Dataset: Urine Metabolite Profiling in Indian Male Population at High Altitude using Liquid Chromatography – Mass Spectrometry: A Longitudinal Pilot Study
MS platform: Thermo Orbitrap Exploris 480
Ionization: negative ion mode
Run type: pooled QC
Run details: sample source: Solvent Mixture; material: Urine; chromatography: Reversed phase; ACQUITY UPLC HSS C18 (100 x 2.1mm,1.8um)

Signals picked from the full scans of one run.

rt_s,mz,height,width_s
144,362.0633,3.1e6,14
144,376.0869,2.5e6,12
146,220.9753,7.4e6,9
146,151.0607,4.0e6,9
146,542.1970,3.4e6,7
146,446.1398,2.9e6,13
146,446.0358,2.6e6,9
146,348.0686,2.5e6,9
146,218.0484,2.4e6,11
146,195.8100,1.9e6,4
147,126.0306,7.7e6,7
147,319.0595,3.2e6,9
147,384.0452,2.5e6,8
148,329.0501,8.8e6,10
148,197.8071,8.4e6,4
148,187.0605,6.9e6,11
148,175.0605,6.6e6,7
148,262.9857,4.5e6,7
148,173.0449,2.6e6,11
148,155.0345,2.2e6,10
148,331.0770,2.0e6,5
148,452.1657,2.0e6,9
149,215.1029,1.4e7,10
149,610.1615,3.5e6,8
149,193.0169,2.9e6,7
149,319.0659,2.9e6,11
149,246.9908,2.1e6,7
149,337.0684,2.1e6,6
150,187.0605,9.4e6,6
150,301.0918,2.2e6,7
150,217.9882,2.1e6,21
151,327.0840,6.5e6,8
151,148.9727,3.9e6,7
151,112.9853,3.6e6,32
151,167.0343,2.8e6,12
151,252.1456,2.4e6,6
151,257.1133,1.9e6,8
152,188.0921,7.6e6,10
152,381.0343,5.8e6,7
152,112.0514,2.5e6,5
152,309.0097,1.8e6,7
153,246.0973,2.4e6,8
154,193.0346,1.9e6,13
154,318.0819,1.8e6,9
155,148.9727,3.8e6,4
155,147.0658,3.5e6,23
155,128.0350,1.3e7,12
155,285.0605,8.3e6,10
155,199.8042,7.7e6,11
155,162.0224,3.1e6,13
155,281.1244,2.5e6,9
156,195.8101,1.1e7,19
156,301.0553,7.1e6,12
156,125.0241,7.0e6,10
156,112.0514,2.8e6,4
156,170.0452,1.8e6,8
157,195.0516,3.4e6,8
157,387.0601,2.2e6,6
158,128.0350,1.4e7,10
158,126.0306,8.4e6,23
158,137.0240,2.1e6,4
159,119.0347,1.2e7,13
159,309.1114,8.4e6,6
159,112.0514,3.0e6,17
159,246.1166,2.3e6,12
159,206.9961,2.3e6,13
160,328.0662,1.1e7,8
160,113.0242,8.5e6,7
160,417.0705,1.9e6,5
161,197.8072,1.5e7,17
161,208.9753,9.0e6,6
161,335.0527,8.6e6,6
161,299.0761,6.5e6,8
161,137.0240,4.2e6,6
161,295.0924,4.2e6,14
161,277.0819,3.9e6,14
162,246.9908,2.1e6,6
162,160.0609,1.8e6,41
163,203.0012,1.2e7,7
163,113.0242,6.2e6,5
163,516.1021,5.1e6,5
163,394.0659,2.3e6,7
163,258.9907,1.9e6,31
164,332.0755,8.3e6,8
164,196.0720,3.4e6,7
164,288.1078,2.9e6,8
164,629.1819,2.1e6,5
165,518.0445,2.8e6,7
165,247.0748,2.0e6,8
166,166.0502,1.2e7,8
166,202.0713,1.1e7,7
166,342.0816,4.9e6,8
166,208.9576,4.7e6,6
166,275.0697,2.9e6,7
166,543.1129,2.1e6,6
166,249.0969,2.0e6,13
166,169.0136,2.0e6,8
167,161.0449,1.0e7,13
167,168.0296,9.9e6,8
167,283.0673,4.1e6,7
